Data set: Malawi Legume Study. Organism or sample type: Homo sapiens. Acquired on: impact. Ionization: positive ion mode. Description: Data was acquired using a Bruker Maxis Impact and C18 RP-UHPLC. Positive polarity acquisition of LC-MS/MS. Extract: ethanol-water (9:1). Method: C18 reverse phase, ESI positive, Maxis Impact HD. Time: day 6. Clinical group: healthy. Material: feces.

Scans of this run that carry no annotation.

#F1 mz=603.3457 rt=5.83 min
129.105 37
137.134 40
145.103 57
233.152 42
282.915 37
324.911 43
325.022 55
329.187 40
341.308 100
413.677 38
476.887 48
489.328 40
545.362 45
603.344 89

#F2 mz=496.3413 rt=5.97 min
88.035 7
125.001 9
184.074 100
185.074 13
219.043 7
337.203 15
342.245 7
353.193 8
355.106 7
355.206 9
381.383 6
436.476 6
455.316 6
496.335 56

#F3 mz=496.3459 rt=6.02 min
154.940 6
184.073 100
236.237 8
239.235 13
240.235 6
248.138 6
313.272 21
332.280 6
356.054 6
371.194 7
473.973 6
478.326 8
493.283 6
496.344 35

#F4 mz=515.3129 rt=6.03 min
119.051 10
124.999 6
142.025 6
183.125 6
238.952 6
250.024 7
257.020 7
290.049 7
341.100 6
353.283 7
423.671 7
442.993 8
471.285 6
515.320 100

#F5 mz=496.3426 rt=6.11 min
86.095 4
104.084 4
104.108 24
125.001 4
184.073 47
185.085 6
192.854 4
201.046 3
244.301 3
258.109 4
313.272 10
349.189 4
361.960 3
496.340 100

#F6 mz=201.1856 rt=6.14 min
81.075 6
89.062 11
95.089 12
97.103 8
103.075 15
111.116 7
116.004 8
117.092 22
121.101 8
131.107 6
139.151 8
140.949 7
144.982 8
201.187 100

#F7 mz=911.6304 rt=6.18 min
104.109 15
184.077 10
225.028 7
325.663 8
346.913 7
348.674 7
355.282 7
431.771 8
507.151 9
517.233 7
519.330 14
816.677 7
890.996 7
911.623 100

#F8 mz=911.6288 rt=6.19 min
104.106 5
159.133 4
184.075 4
201.001 4
272.018 4
286.136 4
320.904 4
466.208 4
479.340 4
515.312 5
650.823 4
889.051 4
903.821 5
911.629 100

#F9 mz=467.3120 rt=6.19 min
101.097 12
151.949 6
164.081 8
169.094 6
203.107 6
258.161 8
264.969 8
293.106 7
339.999 7
359.723 10
371.201 10
371.231 7
465.273 7
467.308 100

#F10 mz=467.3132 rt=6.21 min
100.957 7
140.070 12
160.001 8
206.931 7
227.111 8
294.314 14
315.127 9
315.284 7
317.143 7
375.123 9
392.288 9
447.305 11
456.338 8
467.309 100

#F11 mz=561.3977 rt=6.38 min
188.106 4
254.908 4
293.903 4
338.104 6
407.211 4
410.302 4
439.831 4
441.996 6
453.206 4
486.665 5
509.027 4
536.039 4
559.519 6
561.395 100

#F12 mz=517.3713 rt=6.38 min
104.107 12
122.106 4
124.997 6
184.074 30
234.058 4
241.107 4
345.104 4
358.903 3
362.013 4
380.138 4
459.249 25
491.513 5
501.328 3
517.371 100

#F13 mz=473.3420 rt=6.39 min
121.105 6
166.096 5
184.073 15
215.967 7
274.978 6
300.176 5
348.095 5
360.116 6
399.046 6
399.285 5
408.664 8
455.548 5
456.316 7
473.346 100

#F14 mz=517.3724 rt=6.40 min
125.001 17
146.979 6
184.074 40
251.031 6
302.138 6
313.285 8
314.276 8
357.201 7
450.852 6
459.245 13
483.553 13
489.035 7
515.291 9
517.373 100

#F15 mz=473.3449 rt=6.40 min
108.082 4
115.072 6
117.092 18
152.942 4
173.988 4
175.139 8
211.143 4
329.168 4
390.947 4
420.362 7
454.172 5
455.516 5
466.179 4
473.346 100

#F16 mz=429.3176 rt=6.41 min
198.965 8
227.237 10
241.002 9
253.190 9
319.674 13
338.208 8
354.186 9
364.905 12
372.945 10
375.251 8
392.257 8
420.379 14
427.295 11
429.320 100

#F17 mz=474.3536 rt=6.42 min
117.092 44
175.134 51
177.112 29
194.048 23
203.022 38
210.118 25
228.980 23
333.105 26
354.188 33
389.327 37
403.020 32
429.840 38
433.232 24
474.352 100

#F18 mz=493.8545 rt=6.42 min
104.107 31
133.077 6
169.079 6
183.959 6
184.074 100
185.079 6
186.993 6
235.140 6
313.277 7
325.105 5
387.407 6
407.071 6
459.218 6
478.336 7

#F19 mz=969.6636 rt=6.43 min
105.111 7
452.855 8
581.213 6
662.170 5
683.697 7
737.390 5
772.819 6
822.555 8
902.995 5
923.018 6
947.964 6
954.890 6
965.730 17
969.672 100

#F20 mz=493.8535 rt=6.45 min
104.108 57
117.089 14
125.003 23
183.899 6
184.073 100
217.059 6
258.116 8
273.195 7
323.159 7
392.677 7
436.922 6
457.116 8
465.542 8
478.335 8

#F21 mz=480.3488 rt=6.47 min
104.107 36
117.092 21
180.957 11
184.076 31
188.114 15
295.205 9
298.991 10
339.288 26
341.312 12
445.123 9
459.260 8
462.322 9
464.316 11
480.344 100

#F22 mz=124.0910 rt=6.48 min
123.091 17
124.040 6
124.088 100

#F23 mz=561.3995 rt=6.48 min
143.048 7
162.136 5
205.028 5
235.036 8
254.253 7
306.195 6
401.325 5
446.244 6
473.958 6
475.208 6
504.671 6
559.360 13
559.496 6
561.396 100

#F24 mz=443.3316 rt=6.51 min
130.035 7
136.070 8
149.132 14
157.086 9
204.927 9
213.135 9
299.001 8
303.183 8
329.208 7
348.124 7
360.918 7
428.357 7
440.765 8
443.332 100

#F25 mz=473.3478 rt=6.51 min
87.044 7
164.923 6
218.926 6
226.963 6
244.218 6
257.190 6
265.202 5
296.990 5
336.771 8
392.899 6
405.164 6
436.346 7
471.330 10
473.344 100

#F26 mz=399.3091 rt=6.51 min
81.073 6
85.030 11
114.004 6
119.098 7
169.014 6
184.074 6
190.126 6
217.020 9
221.944 6
256.852 6
319.192 6
357.218 6
381.368 8
399.308 100

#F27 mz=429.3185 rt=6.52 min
81.031 7
89.052 10
91.056 8
128.041 8
188.123 7
219.126 7
226.942 7
263.233 7
311.268 7
365.175 10
374.908 9
417.174 8
427.206 10
429.322 100

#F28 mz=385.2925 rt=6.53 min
84.068 8
85.018 6
85.029 8
197.074 8
213.056 8
243.017 6
276.854 6
285.258 8
310.312 6
323.980 7
324.194 6
351.951 7
360.259 6
385.296 100

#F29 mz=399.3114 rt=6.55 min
85.031 12
143.082 2
157.125 3
243.284 3
289.327 3
289.950 3
299.163 4
324.654 4
330.928 3
333.904 3
366.993 4
391.982 3
397.294 5
399.309 100

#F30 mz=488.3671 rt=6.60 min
127.073 12
145.997 23
155.074 14
164.932 12
205.129 12
289.931 11
314.276 13
402.196 11
443.272 16
447.240 14
469.305 16
481.665 11
485.468 12
488.370 100

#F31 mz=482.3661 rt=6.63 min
104.109 31
124.999 16
184.073 14
216.079 12
240.107 12
255.982 8
283.166 13
339.282 23
341.311 8
353.845 8
464.307 8
466.369 10
480.343 27
482.362 100

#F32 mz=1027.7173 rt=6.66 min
138.059 5
158.966 9
200.042 5
221.087 5
334.972 5
451.973 8
506.093 6
598.221 6
609.255 6
672.873 7
752.993 7
863.441 6
928.895 8
1027.717 100

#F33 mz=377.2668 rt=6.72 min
89.047 17
89.062 21
133.091 8
149.070 10
158.130 7
162.103 8
195.107 8
195.121 9
262.156 8
270.996 8
275.202 8
349.220 10
375.295 14
377.272 100

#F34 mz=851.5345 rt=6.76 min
117.089 9
125.875 9
129.117 12
182.964 9
188.075 9
286.993 7
343.923 8
359.179 8
497.230 9
529.102 8
717.093 9
833.435 8
849.648 17
851.531 100

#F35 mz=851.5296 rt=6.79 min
228.135 6
298.915 8
375.025 7
408.801 7
453.765 7
608.180 7
649.420 7
650.178 6
662.997 6
793.503 8
813.023 7
847.618 6
849.737 6
851.534 100

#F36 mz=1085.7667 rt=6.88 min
128.956 6
145.102 8
217.086 4
269.005 4
328.918 5
421.235 5
442.097 5
647.295 4
688.087 5
810.555 5
1067.432 4
1070.942 5
1082.755 4
1085.751 100

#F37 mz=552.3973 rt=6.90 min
81.033 73
114.093 61
117.095 80
155.004 92
184.082 100
215.145 51
255.196 55
273.702 57
391.882 53
476.944 82
487.315 51
490.322 57
543.377 57
550.630 65

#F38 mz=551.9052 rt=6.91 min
81.028 40
184.073 56
186.118 39
198.961 54
273.199 54
302.213 43
342.315 36
453.846 41
483.032 57
513.605 50
543.387 100
543.543 36
549.312 36
549.366 37

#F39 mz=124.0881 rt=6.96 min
95.049 4
107.060 4
114.943 6
124.087 100

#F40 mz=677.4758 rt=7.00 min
248.978 7
251.136 6
274.114 7
317.063 6
338.117 6
379.713 7
431.908 8
558.143 6
631.417 6
632.269 8
638.968 7
674.155 10
674.760 10
677.481 100

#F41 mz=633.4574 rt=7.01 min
94.074 5
124.110 4
142.948 4
252.273 4
264.272 13
274.098 5
416.873 4
472.417 6
519.258 7
551.016 4
567.158 4
570.835 4
631.436 4
633.460 100

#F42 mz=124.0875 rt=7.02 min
81.052 5
124.088 100

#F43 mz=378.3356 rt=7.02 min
101.065 6
128.946 6
137.082 5
169.031 6
179.000 7
184.077 7
195.122 10
201.029 7
242.093 5
247.152 5
270.976 11
349.090 8
376.257 6
378.333 100

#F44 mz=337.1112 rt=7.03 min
97.102 100
99.116 82
123.094 57
137.001 60
142.126 62
164.157 65
204.873 70
212.207 62
246.201 60
278.247 60
284.940 82
298.908 85
312.257 65
317.238 77

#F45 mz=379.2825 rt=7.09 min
89.063 10
128.962 6
137.100 7
148.079 6
177.111 7
183.055 6
233.152 6
263.960 8
293.128 8
309.138 9
319.229 6
321.233 10
373.401 8
379.282 100

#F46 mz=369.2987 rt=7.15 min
90.978 13
151.073 5
157.930 7
168.049 7
177.115 6
189.163 5
202.908 11
242.277 5
259.247 9
309.237 9
327.268 7
351.110 6
369.297 100

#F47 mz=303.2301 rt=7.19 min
91.058 5
97.103 7
138.907 5
164.924 7
168.040 4
209.151 7
237.125 11
271.189 4
285.182 5
287.208 3
291.187 6
301.137 4
303.232 100

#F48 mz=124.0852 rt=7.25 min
83.061 5
116.973 2
124.088 100

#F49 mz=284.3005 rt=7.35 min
109.101 62
112.120 85
124.086 92
219.942 87
243.299 100

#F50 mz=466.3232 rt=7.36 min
84.082 25
101.070 29
142.021 25
227.029 24
253.001 25
266.021 23
270.049 23
283.174 22
294.320 100
312.331 44
345.237 22
351.939 30
434.284 23
450.330 27

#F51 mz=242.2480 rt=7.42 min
85.101 7
113.131 7
168.102 7
193.971 7
215.157 5
219.991 8
232.879 9
242.250 100

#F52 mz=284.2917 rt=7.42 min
80.948 64
158.966 83
162.067 61
168.041 97
181.197 67
209.078 53
235.101 67
247.241 53
279.895 100
282.235 53

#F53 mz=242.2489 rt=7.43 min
83.082 9
84.082 12
85.102 21
111.118 8
112.055 9
165.093 5
200.883 9
223.205 5
242.251 100

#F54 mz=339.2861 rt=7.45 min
109.103 4
121.104 5
149.110 4
149.131 4
164.929 4
239.095 4
254.115 7
273.106 6
282.176 5
301.063 4
324.703 4
337.038 6
337.104 100
339.288 36

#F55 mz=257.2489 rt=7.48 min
81.071 7
85.104 9
89.062 20
97.068 9
97.102 6
103.080 10
111.079 5
117.088 6
129.093 4
157.122 8
167.126 5
219.208 5
237.226 5
257.249 100

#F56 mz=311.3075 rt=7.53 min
80.950 4
85.106 5
90.976 3
184.886 4
207.220 6
257.094 4
269.106 4
269.995 3
270.281 100
271.163 5
271.285 31
309.138 5
309.170 5
309.333 4

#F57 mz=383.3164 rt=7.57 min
80.951 8
158.960 8
193.101 10
215.049 8
239.237 8
243.203 8
254.105 7
264.280 12
265.273 7
283.289 8
338.336 10
381.135 10
381.355 7
383.315 100

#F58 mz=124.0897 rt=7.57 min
84.049 3
84.967 3
124.089 100

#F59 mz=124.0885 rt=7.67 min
79.057 4
124.088 100

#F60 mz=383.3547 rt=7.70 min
81.051 5
81.071 4
83.086 5
95.090 6
109.102 100
109.125 4
110.108 5
127.108 12
145.129 6
197.055 5
239.243 5
338.343 9
365.352 10
381.298 15

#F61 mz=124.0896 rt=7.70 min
81.071 3
116.973 4
124.088 100

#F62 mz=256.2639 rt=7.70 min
80.950 13
84.080 7
85.101 8
89.058 6
117.094 6
129.072 8
171.119 5
195.140 5
198.113 7
212.115 7
237.160 6
238.233 5
239.153 6
256.267 100

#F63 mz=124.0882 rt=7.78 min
77.049 3
83.063 2
84.044 2
98.064 2
124.087 100

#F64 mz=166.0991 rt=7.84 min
83.026 6
83.059 7
124.085 100
125.086 11
126.067 8
148.083 14
166.099 59

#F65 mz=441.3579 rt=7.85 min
125.953 8
137.097 11
142.857 8
189.973 6
226.950 6
244.059 8
246.070 8
330.967 8
338.180 7
393.224 9
403.319 7
431.800 9
438.498 6
441.353 100

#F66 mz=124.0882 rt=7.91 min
83.061 2
124.087 100

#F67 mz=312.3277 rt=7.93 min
80.953 7
149.058 12
174.936 7
176.035 7
184.888 6
222.885 5
237.103 6
239.121 6
255.122 14
270.281 8
285.094 6
310.168 7
310.312 6
312.331 100

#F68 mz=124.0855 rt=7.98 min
83.061 1
84.034 1
99.967 1
107.985 2
115.964 3
116.969 1
124.087 100

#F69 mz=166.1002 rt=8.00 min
85.041 5
107.060 4
123.053 3
124.088 66
125.083 25
148.087 7
166.099 100

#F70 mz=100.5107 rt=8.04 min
98.006 100

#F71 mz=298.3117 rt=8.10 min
165.121 6
183.889 8
184.890 9
195.106 6
249.075 6
251.238 8
252.867 11
257.131 5
296.269 7
298.313 100

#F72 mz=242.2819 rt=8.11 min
85.087 6
137.116 7
161.105 10
169.161 10
181.197 7
185.003 5
197.175 10
242.284 100

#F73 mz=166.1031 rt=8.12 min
83.066 11
85.042 8
107.059 7
123.092 7
124.051 11
124.088 100
125.085 10
148.085 10
149.088 11

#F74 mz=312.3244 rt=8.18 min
85.103 6
90.972 6
149.059 7
174.111 5
201.109 6
242.847 11
270.270 6
310.136 6
312.326 100

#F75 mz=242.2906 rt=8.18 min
184.894 100

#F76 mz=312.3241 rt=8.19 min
123.041 5
135.008 9
175.031 6
184.888 20
185.892 5
216.923 6
244.839 6
250.014 6
269.159 8
295.229 8
310.135 7
310.182 9
312.326 100

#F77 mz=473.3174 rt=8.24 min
118.907 6
200.958 11
249.025 5
249.066 55
250.069 24
305.131 52
343.167 5
361.195 100
362.194 27
414.280 9
417.256 66
418.267 11
471.330 29
473.323 80

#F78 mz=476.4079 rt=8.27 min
90.978 6
109.106 11
135.005 7
140.948 7
249.065 17
300.795 7
307.117 8
309.928 6
363.161 5
410.751 5
419.235 12
420.250 6
474.341 5
476.413 100

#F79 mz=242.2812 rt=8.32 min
85.101 10
198.054 4
202.141 3
209.095 4
226.131 3
242.283 100

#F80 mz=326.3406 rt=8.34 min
90.981 10
119.086 6
128.068 10
158.964 12
202.894 6
210.878 7
261.894 6
267.180 7
281.898 7
283.065 8
283.151 6
284.290 7
308.257 8
326.345 100

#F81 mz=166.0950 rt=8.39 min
84.031 9
120.051 6
120.079 6
124.087 91
125.072 7
125.091 13
148.085 7
149.077 6
150.070 6
151.013 8
166.097 100

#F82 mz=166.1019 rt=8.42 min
84.047 14
91.007 10
107.062 5
108.060 5
119.980 6
123.981 4
124.088 100
124.150 5
125.104 7
139.974 5
150.072 6

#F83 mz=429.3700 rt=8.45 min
90.977 8
144.086 8
175.115 10
184.886 10
186.106 8
201.133 9
203.142 8
269.844 10
284.910 11
313.022 8
371.985 8
411.371 15
427.302 33
429.374 100

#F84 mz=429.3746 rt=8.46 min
90.978 12
133.079 5
149.131 6
158.966 5
212.024 6
212.043 5
226.951 15
324.826 5
350.136 6
409.371 5
411.379 12
427.247 8
427.297 23
429.371 100

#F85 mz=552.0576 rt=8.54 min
101.096 20
140.069 19
186.124 23
206.136 23
215.146 22
248.163 30
281.297 19
282.282 29
291.116 19
298.347 100
393.353 28
525.353 20
532.402 22
550.556 46

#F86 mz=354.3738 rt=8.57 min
124.085 12
131.088 7
186.997 13
226.948 7
242.847 9
245.232 12
284.296 25
284.806 13
310.845 13
314.174 7
338.341 6
352.294 8
352.358 7
354.370 100

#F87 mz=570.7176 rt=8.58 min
108.950 100
115.077 53
117.088 49
175.133 49
200.950 78
244.172 62
284.817 58
358.914 58
364.247 53
400.736 56
432.999 55
507.673 55
531.808 51
568.551 96

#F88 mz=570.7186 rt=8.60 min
81.033 8
97.063 5
117.090 8
162.118 5
162.915 5
184.888 11
244.166 6
263.965 5
273.123 5
282.894 5
283.266 6
302.207 5
568.543 6
570.722 100

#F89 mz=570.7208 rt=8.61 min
81.031 11
87.046 3
117.088 5
175.130 4
184.889 3
186.122 8
215.144 5
216.152 4
253.175 4
285.814 5
342.767 3
382.776 3
545.378 4
570.718 100

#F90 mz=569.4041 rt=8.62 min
117.079 61
146.114 57
185.883 57
247.835 75
259.983 46
284.813 100
286.812 57
315.349 64
358.751 57
391.031 54
552.901 52
560.114 61
565.842 54
566.541 48

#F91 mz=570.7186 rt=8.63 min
81.032 4
167.066 4
175.134 6
184.892 5
186.133 6
215.141 3
242.859 3
282.191 3
331.237 3
351.176 4
429.280 3
533.860 3
565.995 3
570.717 100
